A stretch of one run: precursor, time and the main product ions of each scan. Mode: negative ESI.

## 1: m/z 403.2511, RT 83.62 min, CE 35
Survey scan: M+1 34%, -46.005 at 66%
|m/z|Relative intensity|
|-----|-----|
|357.2180|999|
|339.3978|627|
|387.3593|260|
|152.8402|242|
|385.2489|209|
|359.2329|115|
|346.1717|45|
|332.9899|42|
|368.4341|38|
|272.1976|34|
|384.3579|30|
|158.9733|28|
|150.9734|24|
|383.7448|23|
|388.2474|22|

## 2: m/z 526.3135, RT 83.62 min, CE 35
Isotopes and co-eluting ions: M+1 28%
|m/z|Relative intensity|
|-----|-----|
|466.4664|999|
|509.3796|48|
|508.4832|38|
|495.6941|28|
|396.2421|27|

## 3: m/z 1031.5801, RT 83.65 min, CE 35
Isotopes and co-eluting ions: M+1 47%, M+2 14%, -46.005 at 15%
|m/z|Relative intensity|
|-----|-----|
|987.1508|999|
|957.4053|819|
|763.2262|622|
|581.4889|464|
|962.8398|397|
|1013.4287|384|
|453.4360|370|
|813.4512|313|
|559.1841|236|
|987.8116|234|
|893.7681|212|
|967.4847|212|
|720.4471|133|

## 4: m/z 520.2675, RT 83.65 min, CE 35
|m/z|Relative intensity|
|-----|-----|
|433.3483|999|
|152.8834|125|
|474.4102|58|
|501.3589|29|
|476.6687|28|
|446.1824|21|

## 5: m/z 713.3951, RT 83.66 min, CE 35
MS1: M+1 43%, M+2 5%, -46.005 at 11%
|m/z|Relative intensity|
|-----|-----|
|668.3593|999|
|460.2214|804|
|696.2962|306|
|667.4026|272|
|447.2612|255|
|461.3798|229|
|459.3840|221|
|698.6640|208|
|660.5947|168|
|397.3535|156|
|545.9681|149|
|676.6408|148|
|649.2610|136|
|678.1750|134|
|700.0345|121|
|692.2411|113|
|645.8015|110|
|384.1118|107|

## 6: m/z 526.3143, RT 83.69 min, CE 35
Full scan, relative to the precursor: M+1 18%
|m/z|Relative intensity|
|-----|-----|
|466.4129|999|
|509.3871|37|
|441.9992|26|
|436.1168|23|
|480.2479|21|

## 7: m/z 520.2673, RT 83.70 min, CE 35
|m/z|Relative intensity|
|-----|-----|
|433.2781|999|
|152.9682|117|
|501.3798|65|
|474.2795|56|

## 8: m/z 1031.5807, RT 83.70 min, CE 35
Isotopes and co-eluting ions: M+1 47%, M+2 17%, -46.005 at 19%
|m/z|Relative intensity|
|-----|-----|
|1013.6267|999|
|839.6221|769|
|949.3545|706|
|987.0122|518|
|927.2841|495|
|679.3973|434|
|902.6438|344|
|883.3489|194|
|959.8059|96|

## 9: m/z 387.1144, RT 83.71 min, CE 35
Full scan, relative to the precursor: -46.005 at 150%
|m/z|Relative intensity|
|-----|-----|
|341.2333|999|
|371.3347|122|
|369.4327|71|

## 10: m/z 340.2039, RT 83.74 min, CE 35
|m/z|Relative intensity|
|-----|-----|
|189.0286|999|
|322.3002|676|
|321.2680|313|
|134.9191|176|
|242.1464|95|
|183.0594|92|
|296.2549|84|
|244.2278|74|
|207.9865|66|
|297.1351|52|
|243.2286|49|
|323.3784|46|
|163.0022|38|
|184.2224|31|
|225.0547|29|
|215.0272|28|
|226.1839|24|
|298.1301|24|

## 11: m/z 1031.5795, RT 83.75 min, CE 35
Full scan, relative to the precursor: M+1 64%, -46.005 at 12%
|m/z|Relative intensity|
|-----|-----|
|970.5558|999|
|987.0876|158|
|903.7333|141|
|1014.4131|132|
|956.6095|129|
|622.3864|125|
|513.5208|121|
|469.9670|95|
|751.7958|86|
|486.2935|72|
|746.4788|71|
|958.2837|68|
|701.8902|53|
|992.1697|45|
|712.4959|41|
|855.7136|41|
|952.6672|32|
|839.4703|27|

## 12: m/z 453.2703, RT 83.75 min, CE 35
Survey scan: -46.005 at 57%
|m/z|Relative intensity|
|-----|-----|
|407.3180|999|
|255.2704|143|
|435.1978|85|
|256.2755|60|

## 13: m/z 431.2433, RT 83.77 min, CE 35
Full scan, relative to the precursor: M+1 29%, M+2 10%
|m/z|Relative intensity|
|-----|-----|
|145.0111|999|
|269.1208|77|
|163.0515|77|
|285.3513|62|
|413.2053|61|
|387.1282|29|
|411.0284|24|
|415.2633|24|
|267.1821|24|

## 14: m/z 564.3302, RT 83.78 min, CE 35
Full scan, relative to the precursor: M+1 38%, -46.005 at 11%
|m/z|Relative intensity|
|-----|-----|
|504.4183|999|
|270.0634|130|
|269.0432|107|
|432.2346|54|
|518.0674|39|
|279.2824|26|
|520.7537|21|

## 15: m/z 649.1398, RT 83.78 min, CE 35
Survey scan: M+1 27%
|m/z|Relative intensity|
|-----|-----|
|605.3633|999|
|602.9704|179|
|631.3517|130|
|630.2956|88|
|565.2944|87|
|459.2335|54|
|557.3655|51|
|381.2504|36|
|573.3796|27|
|612.6324|25|
|445.1132|22|
|215.0194|21|
|585.0117|21|

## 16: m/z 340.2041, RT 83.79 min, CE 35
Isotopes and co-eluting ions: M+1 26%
|m/z|Relative intensity|
|-----|-----|
|189.0857|999|
|322.3056|428|
|321.2860|301|
|296.8057|139|
|135.0248|122|
|294.7750|102|
|323.2274|99|
|243.1125|78|
|296.0948|62|
|242.0154|59|
|324.2169|55|
|244.1275|52|
|136.0387|50|
|293.2223|45|
|203.1736|41|
|297.8025|40|
|208.1613|33|
|289.7561|29|

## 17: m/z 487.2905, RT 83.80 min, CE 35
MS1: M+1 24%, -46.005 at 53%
|m/z|Relative intensity|
|-----|-----|
|441.1211|999|
|277.3409|341|
|470.2729|52|
|469.0414|46|
|440.5018|41|
|443.7133|36|

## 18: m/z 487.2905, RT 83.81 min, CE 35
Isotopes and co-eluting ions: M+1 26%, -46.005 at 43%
|m/z|Relative intensity|
|-----|-----|
|441.0426|999|
|277.3033|369|
|443.4382|66|
|469.3282|37|
|470.3445|29|

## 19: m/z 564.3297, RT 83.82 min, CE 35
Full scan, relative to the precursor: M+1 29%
|m/z|Relative intensity|
|-----|-----|
|504.4050|999|
|269.2791|197|
|270.1232|151|
|432.3183|49|
|431.1244|42|

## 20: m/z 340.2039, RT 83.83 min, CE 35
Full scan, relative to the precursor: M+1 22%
|m/z|Relative intensity|
|-----|-----|
|189.1135|999|
|321.2758|602|
|322.2200|422|
|134.9902|242|
|242.1859|231|
|297.1465|161|
|323.2606|160|
|243.0450|109|
|324.3452|109|
|207.0261|101|
|257.0957|100|
|244.0718|87|
|298.0909|78|
|208.0797|64|
|296.1821|54|
|182.9638|49|
|294.3292|46|
|163.1125|45|

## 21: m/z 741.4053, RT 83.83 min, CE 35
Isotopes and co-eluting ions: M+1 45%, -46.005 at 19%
|m/z|Relative intensity|
|-----|-----|
|505.1760|999|
|697.2344|987|
|655.0658|928|
|291.3195|818|
|651.0984|777|
|723.6387|703|
|491.5963|575|
|712.7502|549|
|677.5409|507|
|706.5053|504|
|310.9380|492|
|393.2376|413|
|643.8134|398|
|726.0856|389|
|407.2423|372|
|597.2111|368|
|293.2003|343|
|563.1095|311|

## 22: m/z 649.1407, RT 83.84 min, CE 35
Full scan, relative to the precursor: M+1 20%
|m/z|Relative intensity|
|-----|-----|
|605.2938|999|
|631.5728|131|
|630.3118|59|
|612.1728|58|
|602.5187|54|
|603.3409|47|
|492.7181|40|
|555.4494|38|
|627.6190|37|
|579.5126|35|
|480.6696|34|
|551.3248|34|
|628.6021|30|
|339.2925|29|
|617.1115|27|
|489.3030|24|
|604.2315|22|
|507.1618|22|

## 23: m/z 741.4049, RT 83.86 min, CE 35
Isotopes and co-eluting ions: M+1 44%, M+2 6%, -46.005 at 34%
|m/z|Relative intensity|
|-----|-----|
|695.2547|999|
|505.3778|672|
|280.1422|610|
|723.7792|502|
|687.3992|429|
|477.5469|374|
|543.2231|260|
|411.4420|255|
|654.9687|250|
|447.3513|202|
|719.1191|197|
|393.3428|187|
|676.8891|178|
|295.3622|167|
|615.1335|155|
|557.4456|132|
|405.0324|129|
|297.1382|119|

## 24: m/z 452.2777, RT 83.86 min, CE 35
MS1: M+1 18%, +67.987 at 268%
|m/z|Relative intensity|
|-----|-----|
|255.2726|999|

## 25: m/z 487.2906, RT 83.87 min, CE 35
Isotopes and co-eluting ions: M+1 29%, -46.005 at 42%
|m/z|Relative intensity|
|-----|-----|
|441.1848|999|
|277.3391|334|
|469.2485|23|

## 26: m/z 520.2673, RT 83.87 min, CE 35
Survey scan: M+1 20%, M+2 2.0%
|m/z|Relative intensity|
|-----|-----|
|434.3843|999|
|433.2570|286|
|153.0235|91|
|475.4422|24|

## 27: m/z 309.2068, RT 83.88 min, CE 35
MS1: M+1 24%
|m/z|Relative intensity|
|-----|-----|
|291.2527|999|
|155.0852|125|
|193.1786|90|
|171.1437|84|
|265.3322|50|
|263.3271|32|
|136.9889|30|
|209.1624|29|
|115.0359|21|
|153.1352|21|

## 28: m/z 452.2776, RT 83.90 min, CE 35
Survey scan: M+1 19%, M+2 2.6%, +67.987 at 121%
|m/z|Relative intensity|
|-----|-----|
|255.2687|999|

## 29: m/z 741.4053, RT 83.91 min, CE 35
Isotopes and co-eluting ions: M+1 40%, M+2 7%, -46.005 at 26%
|m/z|Relative intensity|
|-----|-----|
|695.2565|999|
|722.9521|765|
|677.3162|709|
|280.2668|467|
|279.3025|461|
|445.2334|433|
|686.5053|328|
|503.2047|306|
|705.2459|253|
|398.3973|194|
|671.9511|177|
|696.4741|173|
|700.5054|163|
|249.0732|147|
|687.4956|134|
|645.4895|110|
|611.3372|106|
|571.0102|104|

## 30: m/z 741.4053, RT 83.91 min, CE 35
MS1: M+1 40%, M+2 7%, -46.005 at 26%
|m/z|Relative intensity|
|-----|-----|
|696.2984|999|
|694.8908|494|
|635.1246|460|
|645.5273|394|
|639.8586|365|
|723.9511|358|
|393.2512|323|
|454.2642|277|
|535.3329|275|
|569.4681|275|
|480.5049|259|
|698.3598|253|
|464.4781|251|
|280.1826|238|
|576.4360|236|
|694.0836|222|
|293.0025|200|
|523.2523|191|

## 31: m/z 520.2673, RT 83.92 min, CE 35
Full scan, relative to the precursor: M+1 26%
|m/z|Relative intensity|
|-----|-----|
|434.4459|999|
|433.4611|391|
|152.9856|52|
|475.3111|27|

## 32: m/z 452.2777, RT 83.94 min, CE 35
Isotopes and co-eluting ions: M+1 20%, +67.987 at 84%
|m/z|Relative intensity|
|-----|-----|
|255.2722|999|

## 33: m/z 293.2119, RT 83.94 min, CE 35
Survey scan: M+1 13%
|m/z|Relative intensity|
|-----|-----|
|275.2182|999|
|195.1022|475|
|205.2173|239|
|224.2014|239|
|179.1934|215|
|249.2263|174|
|196.2197|147|
|265.2301|135|
|223.1296|85|
|113.0234|70|
|231.2213|64|
|180.9961|42|
|239.2463|41|
|169.1729|27|
|251.1461|22|
|167.1653|22|

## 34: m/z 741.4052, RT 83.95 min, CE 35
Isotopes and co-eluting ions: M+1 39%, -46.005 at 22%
|m/z|Relative intensity|
|-----|-----|
|724.1512|999|
|686.9539|694|
|574.9062|531|
|726.7725|376|
|715.6686|366|
|523.4837|310|
|615.9452|295|
|505.3853|293|
|579.8132|285|
|429.4581|279|
|696.1378|273|
|713.7763|255|
|294.3349|254|
|706.3940|253|
|412.4537|238|
|569.7189|227|
|538.2034|217|
|696.7603|209|

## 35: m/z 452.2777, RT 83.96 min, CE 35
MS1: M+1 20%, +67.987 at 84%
|m/z|Relative intensity|
|-----|-----|
|255.2977|999|
|256.2530|132|

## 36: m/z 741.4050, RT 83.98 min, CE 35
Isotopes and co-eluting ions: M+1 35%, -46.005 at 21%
|m/z|Relative intensity|
|-----|-----|
|632.0441|999|
|724.5444|737|
|696.4661|702|
|698.6878|695|
|670.5926|552|
|706.3862|550|
|714.0424|392|
|697.7648|331|
|736.4303|305|
|677.1889|303|
|299.3243|277|
|715.1310|269|
|510.5128|208|
|445.0640|206|
|678.1696|206|
|588.7495|187|
|699.6435|164|
|650.3164|158|

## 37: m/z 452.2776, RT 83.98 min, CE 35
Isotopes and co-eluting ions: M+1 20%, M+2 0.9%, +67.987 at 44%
|m/z|Relative intensity|
|-----|-----|
|255.2809|999|
|256.2711|127|

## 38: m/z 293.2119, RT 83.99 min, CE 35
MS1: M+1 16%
|m/z|Relative intensity|
|-----|-----|
|275.3054|999|
|195.1044|363|
|224.1507|157|
|179.1904|147|
|249.2981|143|
|205.1588|137|
|196.1581|92|
|223.1884|85|
|231.2616|53|
|239.1892|41|
|113.0377|40|
|181.0560|34|
|177.1275|24|
|233.2518|23|
|211.0481|21|
|171.1044|21|

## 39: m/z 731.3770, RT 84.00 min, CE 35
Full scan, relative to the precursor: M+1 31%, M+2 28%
|m/z|Relative intensity|
|-----|-----|
|249.2673|999|
|209.0951|608|
|445.1568|401|
|677.3539|374|
|253.2038|308|
|684.8371|269|
|713.0623|227|
|647.1686|185|
|694.7366|182|
|715.0620|129|
|700.2171|122|
|401.1276|114|
|478.4340|91|
|708.7963|88|
|659.6680|83|
|693.7468|80|
|475.1337|79|
|463.2819|70|

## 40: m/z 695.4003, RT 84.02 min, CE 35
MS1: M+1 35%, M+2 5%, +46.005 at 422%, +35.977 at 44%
|m/z|Relative intensity|
|-----|-----|
|677.4499|999|
|249.2579|582|
|676.8020|429|
|649.1647|363|
|630.9072|301|
|445.4132|269|
|463.4305|230|
|209.1443|228|
|415.4329|211|
|441.4329|173|
|501.4926|172|
|610.9608|164|
|622.1777|145|
|524.9573|115|
|227.1817|107|
|623.7385|101|
|688.5953|96|
|652.5801|95|

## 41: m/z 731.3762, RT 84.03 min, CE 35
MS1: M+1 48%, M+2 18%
|m/z|Relative intensity|
|-----|-----|
|249.2438|999|
|209.1557|414|
|484.9664|211|
|695.5424|93|
|684.7404|90|
|595.5787|76|
|445.1516|59|
|703.3166|50|
|443.3874|45|
|253.1539|44|
|545.2197|40|
|683.6528|38|
|677.1249|36|
|227.2410|35|
|554.0538|33|
|713.9818|33|
|685.6414|33|
|413.4245|32|

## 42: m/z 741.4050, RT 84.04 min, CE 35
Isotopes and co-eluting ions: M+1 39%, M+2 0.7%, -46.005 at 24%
|m/z|Relative intensity|
|-----|-----|
|725.5529|999|
|699.3062|881|
|697.1818|714|
|507.3466|666|
|714.1414|288|
|733.7542|254|
|700.2590|238|
|683.4625|225|
|629.6307|214|
|506.2911|179|
|646.6440|177|
|533.2106|151|
|649.8216|144|
|697.8832|131|
|647.3547|124|
|613.2464|117|
|681.1041|88|
|640.8464|82|

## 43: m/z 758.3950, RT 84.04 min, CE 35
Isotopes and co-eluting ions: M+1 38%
|m/z|Relative intensity|
|-----|-----|
|714.5186|999|
|712.4448|517|
|412.2136|460|
|740.0895|273|
|377.9492|243|
|673.9512|173|
|658.6436|146|
|657.0598|107|
|740.9041|96|
|685.1712|85|
|682.6147|77|
|676.7089|71|
|594.3651|68|
|463.8077|63|
|362.2083|59|
|694.1873|59|
|741.9328|56|
|671.5431|56|

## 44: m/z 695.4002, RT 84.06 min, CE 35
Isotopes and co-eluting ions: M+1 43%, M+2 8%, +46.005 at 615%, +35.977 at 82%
|m/z|Relative intensity|
|-----|-----|
|677.2289|999|
|631.1015|634|
|209.0606|236|
|441.2574|199|
|445.4324|194|
|501.3125|170|
|413.4056|137|
|423.2604|121|
|249.2684|105|
|609.3641|105|
|463.2748|94|
|433.4247|67|
|605.6855|64|
|521.4952|62|
|621.4147|62|
|540.7200|60|
|395.3278|59|
|649.5012|57|

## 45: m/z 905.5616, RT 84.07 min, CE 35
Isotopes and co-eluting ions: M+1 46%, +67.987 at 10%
|m/z|Relative intensity|
|-----|-----|
|452.4609|999|
|859.1838|502|
|887.4014|475|
|799.7489|344|
|655.3638|321|
|255.0761|313|
|615.9767|269|
|770.1696|224|
|818.6933|173|
|548.9185|155|
|821.2239|126|
|574.2458|108|
|529.0040|103|
|775.6798|98|
|613.3093|92|
|837.7807|92|
|749.6384|90|
|791.6461|80|

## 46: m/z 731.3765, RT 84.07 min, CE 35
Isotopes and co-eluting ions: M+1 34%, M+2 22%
|m/z|Relative intensity|
|-----|-----|
|249.2784|999|
|209.1405|586|
|445.2585|211|
|695.3561|209|
|677.1672|170|
|227.2808|119|
|687.0688|62|
|485.1844|56|
|311.1505|46|
|481.0869|44|
|475.4338|39|
|233.1322|37|
|555.4683|25|
|450.2983|24|
|508.1721|23|
|617.6295|21|

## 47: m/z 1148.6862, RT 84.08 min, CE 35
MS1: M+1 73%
|m/z|Relative intensity|
|-----|-----|
|1073.0085|999|
|1117.9014|945|
|1118.5643|589|
|471.2690|387|
|1090.2903|266|
|914.2032|170|

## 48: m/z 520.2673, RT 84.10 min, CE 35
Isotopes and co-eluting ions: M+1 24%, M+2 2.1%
|m/z|Relative intensity|
|-----|-----|
|433.2895|999|
|452.3765|153|
|153.0078|81|

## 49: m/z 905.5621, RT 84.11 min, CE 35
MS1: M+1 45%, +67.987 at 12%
|m/z|Relative intensity|
|-----|-----|
|452.2895|999|
|817.9694|350|
|887.5040|242|
|619.2704|226|
|268.0156|142|
|869.3244|121|
|886.2407|118|
|644.0266|109|
|621.2828|100|
|877.4697|98|
|859.2902|95|
|341.1589|90|
|821.5354|89|
|729.4537|81|
|848.5021|64|
|829.4017|61|
|681.5175|59|
|809.8050|59|

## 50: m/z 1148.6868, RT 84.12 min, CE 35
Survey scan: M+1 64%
|m/z|Relative intensity|
|-----|-----|
|888.1278|999|
|674.1914|794|
|1043.0410|465|
|1086.8171|328|
|664.2555|212|

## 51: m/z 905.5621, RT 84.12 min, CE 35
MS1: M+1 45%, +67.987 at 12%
|m/z|Relative intensity|
|-----|-----|
|452.2826|999|
|453.3239|937|
|888.6194|644|
|856.4085|471|
|890.2396|417|
|770.6400|234|
|653.2300|154|
|576.3565|138|
|568.3878|132|
|669.3693|104|
|869.4621|92|
|788.3704|62|
|694.6051|49|

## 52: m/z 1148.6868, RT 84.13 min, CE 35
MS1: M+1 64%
|m/z|Relative intensity|
|-----|-----|
|1131.1089|999|
|597.5201|731|
|893.3329|650|
|658.2485|505|
|1131.7837|493|
|629.5233|483|
|891.8022|234|
|989.8301|186|
|1105.1895|136|
|1011.0477|123|

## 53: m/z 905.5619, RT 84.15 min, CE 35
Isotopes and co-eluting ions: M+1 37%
|m/z|Relative intensity|
|-----|-----|
|452.2443|999|
|654.8289|189|
|759.5812|126|
|817.6287|115|
|325.2791|112|
|816.8056|102|
|566.6227|95|
|574.2958|90|
|873.2123|84|
|868.6041|83|
|595.3962|72|
|887.2112|63|
|861.6479|61|
|853.4589|59|
|255.2695|58|
|529.4447|47|
|880.7253|45|
|746.5000|44|

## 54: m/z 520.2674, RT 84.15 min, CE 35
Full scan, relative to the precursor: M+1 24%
|m/z|Relative intensity|
|-----|-----|
|433.2819|999|
|452.3109|192|
|153.0160|88|

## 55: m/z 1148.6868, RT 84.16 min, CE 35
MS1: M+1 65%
|m/z|Relative intensity|
|-----|-----|
|836.1980|999|
|1130.2791|809|
|489.2230|470|
|695.2478|451|
|720.6014|400|
|1050.8340|327|
|642.3930|297|
|1076.2255|95|

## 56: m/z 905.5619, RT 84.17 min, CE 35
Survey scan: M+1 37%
|m/z|Relative intensity|
|-----|-----|
|452.3965|999|
|825.6783|98|
|453.4651|82|
|255.2049|81|
|711.5368|69|
|744.5118|65|
|887.5970|34|
|888.5558|31|

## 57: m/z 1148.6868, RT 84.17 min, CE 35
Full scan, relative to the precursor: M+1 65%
|m/z|Relative intensity|
|-----|-----|
|1112.9889|999|
|1130.6171|970|
|1045.5417|724|
|650.1384|680|
|452.2499|420|
|1121.1150|378|
|453.7057|275|
|1105.6260|133|

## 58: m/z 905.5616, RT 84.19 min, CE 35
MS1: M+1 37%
|m/z|Relative intensity|
|-----|-----|
|452.3395|999|
|856.7087|97|
|822.3500|59|
|846.7029|48|
|860.1739|39|
|847.7389|36|
|621.5906|35|
|760.6598|32|
|735.0909|30|
|667.6795|28|
|595.2957|26|

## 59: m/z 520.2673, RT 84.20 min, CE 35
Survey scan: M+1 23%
|m/z|Relative intensity|
|-----|-----|
|433.3096|999|
|452.3323|255|
|153.0247|78|

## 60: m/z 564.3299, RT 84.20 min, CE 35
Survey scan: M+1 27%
|m/z|Relative intensity|
|-----|-----|
|504.3785|999|
|270.1090|52|
|269.1379|32|

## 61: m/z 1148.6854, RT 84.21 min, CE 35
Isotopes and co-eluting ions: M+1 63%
|m/z|Relative intensity|
|-----|-----|
|818.1490|999|
|1131.6162|576|
|452.7728|323|
|778.3659|310|
|862.5204|310|

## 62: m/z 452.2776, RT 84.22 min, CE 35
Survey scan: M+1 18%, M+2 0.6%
|m/z|Relative intensity|
|-----|-----|
|256.2717|999|
|255.3124|451|
|257.2565|182|
|196.0238|21|

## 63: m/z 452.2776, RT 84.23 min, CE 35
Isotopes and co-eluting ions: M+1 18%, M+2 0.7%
|m/z|Relative intensity|
|-----|-----|
|256.2501|999|
|255.2771|600|
|257.2649|450|
|408.3774|38|
|196.1398|22|

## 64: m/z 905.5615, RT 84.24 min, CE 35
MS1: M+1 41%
|m/z|Relative intensity|
|-----|-----|
|843.2408|999|
|889.5678|943|
|452.3484|929|
|719.4609|551|
|765.4315|460|
|763.5037|382|
|871.7477|255|
|621.6169|210|
|649.5391|201|
|712.7504|135|
|731.2597|135|
|686.6413|120|
|812.7960|93|
|497.3541|93|

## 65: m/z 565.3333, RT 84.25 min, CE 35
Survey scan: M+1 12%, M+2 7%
|m/z|Relative intensity|
|-----|-----|
|505.4874|999|
|504.4706|264|

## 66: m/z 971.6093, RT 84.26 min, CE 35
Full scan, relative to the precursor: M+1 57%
|m/z|Relative intensity|
|-----|-----|
|452.4000|999|
|953.4550|98|
|925.1411|30|
|883.8120|25|
|824.8738|22|
|640.5219|20|
|835.8655|20|

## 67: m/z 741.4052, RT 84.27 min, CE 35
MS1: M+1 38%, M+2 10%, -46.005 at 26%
|m/z|Relative intensity|
|-----|-----|
|695.0053|999|
|719.5106|400|
|657.4918|307|
|527.4976|302|
|569.3926|299|
|722.7133|273|
|705.5359|221|
|656.7159|210|
|677.1564|210|
|448.3649|194|
|591.2548|180|
|714.8746|172|
|277.2732|166|
|460.3735|151|
|462.2715|138|
|491.5211|135|
|445.0469|124|
|723.6309|120|

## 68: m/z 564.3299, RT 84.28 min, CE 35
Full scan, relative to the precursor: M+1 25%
|m/z|Relative intensity|
|-----|-----|
|505.4020|999|
|504.4850|187|

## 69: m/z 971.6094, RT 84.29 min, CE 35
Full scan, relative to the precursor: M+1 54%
|m/z|Relative intensity|
|-----|-----|
|452.3054|999|
|640.6176|21|

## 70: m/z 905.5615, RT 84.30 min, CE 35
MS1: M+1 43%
|m/z|Relative intensity|
|-----|-----|
|452.2838|999|
|889.1676|830|
|769.9174|714|
|575.5972|513|
|821.4186|502|
|891.2762|371|
|453.3514|337|
|388.2466|327|
|576.2679|319|
|861.4719|268|
|325.1236|208|
|761.0057|192|
|875.3259|186|
|347.3907|183|
|847.5040|180|
|255.1243|135|
|795.5225|135|
|585.6415|80|

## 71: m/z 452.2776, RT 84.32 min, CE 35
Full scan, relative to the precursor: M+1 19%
|m/z|Relative intensity|
|-----|-----|
|255.2703|999|

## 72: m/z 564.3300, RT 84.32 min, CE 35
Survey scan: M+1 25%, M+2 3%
|m/z|Relative intensity|
|-----|-----|
|505.3611|999|
|504.3991|445|

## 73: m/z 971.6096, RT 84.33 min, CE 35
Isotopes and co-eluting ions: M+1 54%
|m/z|Relative intensity|
|-----|-----|
|452.3278|999|
|952.8972|26|

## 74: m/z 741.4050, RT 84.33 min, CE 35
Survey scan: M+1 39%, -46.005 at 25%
|m/z|Relative intensity|
|-----|-----|
|280.3023|999|
|291.1809|909|
|677.0091|869|
|705.3342|850|
|681.5684|719|
|477.4725|670|
|697.4031|657|
|723.4921|628|
|665.2919|493|
|695.0507|482|
|713.1326|409|
|657.2693|380|
|505.3027|372|
|478.5432|286|
|513.4672|257|
|619.2678|257|
|311.3298|252|
|595.2197|238|

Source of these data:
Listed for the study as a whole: Petroselinum crispum, blank sample
Acquired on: LTQ-FT (Thermo Fisher Scientific)
This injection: tissue: shoot; cultivar: Paramount; organism: Petroselinum crispum; treatment: cultivation shelf grown, 34S labeled
Dataset: LC-MS analysis of parsley
